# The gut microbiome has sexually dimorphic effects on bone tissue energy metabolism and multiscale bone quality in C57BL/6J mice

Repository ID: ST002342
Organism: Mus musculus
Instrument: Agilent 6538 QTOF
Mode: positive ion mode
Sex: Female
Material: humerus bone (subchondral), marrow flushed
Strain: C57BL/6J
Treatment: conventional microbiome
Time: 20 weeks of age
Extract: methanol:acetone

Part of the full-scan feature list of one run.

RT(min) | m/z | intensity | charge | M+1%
1.91 | 748.536 | 3.3e4 | 1 | 44
1.94 | 753.492 | 7.4e4 | 1 | 43
1.94 | 776.568 | 6.6e4 | 1 | 45
1.96 | 123.054 | 4.4e4 | - | -
1.96 | 203.011 | 2.9e4 | - | -
1.96 | 133.084 | 1.4e4 | - | -
1.98 | 284.203 | 1.2e5 | 1 | 14
1.98 | 239.142 | 1.1e5 | - | -
1.98 | 197.001 | 9.6e4 | - | -
1.98 | 478.313 | 5.7e4 | 1 | 39
1.98 | 912.617 | 5.1e4 | 1 | 55
1.98 | 240.149 | 1.4e4 | - | -
1.98 | 430.259 | 1.2e4 | - | -
2.00 | 864.614 | 3.0e4 | 1 | 49
2.00 | 836.583 | 1.3e4 | - | -
2.00 | 332.325 | 1.1e4 | - | -
2.00 | 576.351 | 8.5e3 | - | -
2.00 | 553.275 | 8.4e3 | - | -
2.03 | 820.592 | 3.7e4 | 1 | 47
2.03 | 407.182 | 2.5e4 | - | -
2.03 | 882.602 | 1.2e4 | - | -
2.03 | 304.292 | 9.7e3 | - | -
2.05 | 868.586 | 1.8e5 | 1 | 50
2.05 | 840.558 | 6.9e4 | 1 | 82
2.05 | 859.529 | 1.7e4 | 1 | 46
2.05 | 368.417 | 1.4e4 | - | -
2.07 | 845.516 | 3.4e5 | 1 | 47
2.07 | 135.001 | 2.1e4 | - | -
2.09 | 434.250 | 3.7e4 | 2 | 49
2.09 | 153.039 | 2.3e4 | - | -
2.09 | 286.971 | 1.3e4 | - | -
2.12 | 261.128 | 1.8e6 | 1 | 11
2.12 | 797.515 | 8.8e4 | 1 | 40
2.12 | 218.982 | 4.7e4 | - | -
2.12 | 956.644 | 1.5e4 | 1 | 53
2.12 | 354.958 | 1.4e4 | - | -
2.12 | 270.975 | 1.1e4 | - | -
2.14 | 258.275 | 2.3e4 | - | -
2.14 | 372.238 | 1.3e4 | - | -
2.14 | 242.277 | 9.1e3 | - | -
2.14 | 358.222 | 8.3e3 | - | -
2.16 | 110.031 | 1.0e4 | - | -
2.19 | 328.230 | 6.9e4 | 1 | 18
2.19 | 283.172 | 2.3e4 | - | -
2.19 | 214.248 | 1.4e4 | - | -
2.21 | 230.245 | 4.7e4 | 1 | 16
2.21 | 130.155 | 3.3e4 | - | -
2.21 | 451.212 | 1.8e4 | - | -
2.21 | 903.555 | 1.6e4 | 1 | 58
2.21 | 463.274 | 9.1e3 | - | -
2.23 | 885.570 | 4.4e4 | - | -
2.23 | 305.294 | 1.1e4 | - | -
2.23 | 597.302 | 8.2e3 | - | -
2.25 | 889.538 | 2.1e5 | 1 | 47
2.25 | 456.264 | 1.2e5 | 2 | 44
2.28 | 104.990 | 2.0e4 | - | -
2.28 | 315.156 | 1.4e4 | - | -
2.30 | 305.154 | 1.3e6 | 1 | 13
2.30 | 841.536 | 7.4e4 | 1 | 42
2.30 | 432.267 | 4.9e4 | 2 | 52
2.30 | 104.275 | 1.3e4 | - | -
2.32 | 104.250 | 1.4e4 | - | -
2.32 | 104.332 | 1.0e4 | - | -
2.39 | 977.594 | 2.3e4 | 1 | 66
2.39 | 104.222 | 1.8e4 | - | -
2.39 | 447.894 | 9.2e3 | - | -
2.41 | 372.252 | 6.7e4 | 1 | 19
2.41 | 485.282 | 1.9e4 | 2 | 50
2.41 | 495.231 | 1.2e4 | - | -
2.41 | 947.577 | 1.0e4 | - | -
2.44 | 349.176 | 1.0e6 | - | -
2.44 | 478.275 | 1.6e5 | 2 | 49
2.44 | 350.184 | 1.5e5 | - | -
2.44 | 933.562 | 8.3e4 | 1 | 52
2.44 | 226.152 | 9.4e3 | - | -
2.44 | 489.813 | 8.4e3 | - | -
2.44 | 532.877 | 8.4e3 | - | -
2.46 | 351.180 | 2.6e4 | - | -
2.46 | 475.799 | 1.7e4 | - | -
2.46 | 212.140 | 1.3e4 | - | -
2.48 | 929.592 | 2.6e4 | 1 | 46
2.48 | 327.197 | 2.3e4 | - | -
2.48 | 886.570 | 2.1e4 | - | -
2.48 | 464.885 | 1.1e4 | - | -
2.48 | 600.860 | 8.3e3 | - | -
2.50 | 454.276 | 9.3e4 | 2 | 50
2.50 | 107.965 | 8.8e4 | - | -
2.50 | 243.936 | 5.4e4 | - | -
2.50 | 260.925 | 1.2e4 | - | -
2.50 | 175.952 | 1.1e4 | - | -
2.50 | 451.796 | 9.3e3 | - | -
2.50 | 413.891 | 9.0e3 | - | -
2.50 | 192.941 | 8.3e3 | - | -
2.53 | 123.088 | 5.5e5 | - | -
2.53 | 481.879 | 1.1e4 | - | -
2.53 | 344.222 | 1.1e4 | - | -
2.53 | 549.861 | 1.1e4 | - | -
2.53 | 685.842 | 8.8e3 | - | -
2.53 | 634.839 | 8.8e3 | - | -
2.55 | 365.153 | 2.4e4 | - | -
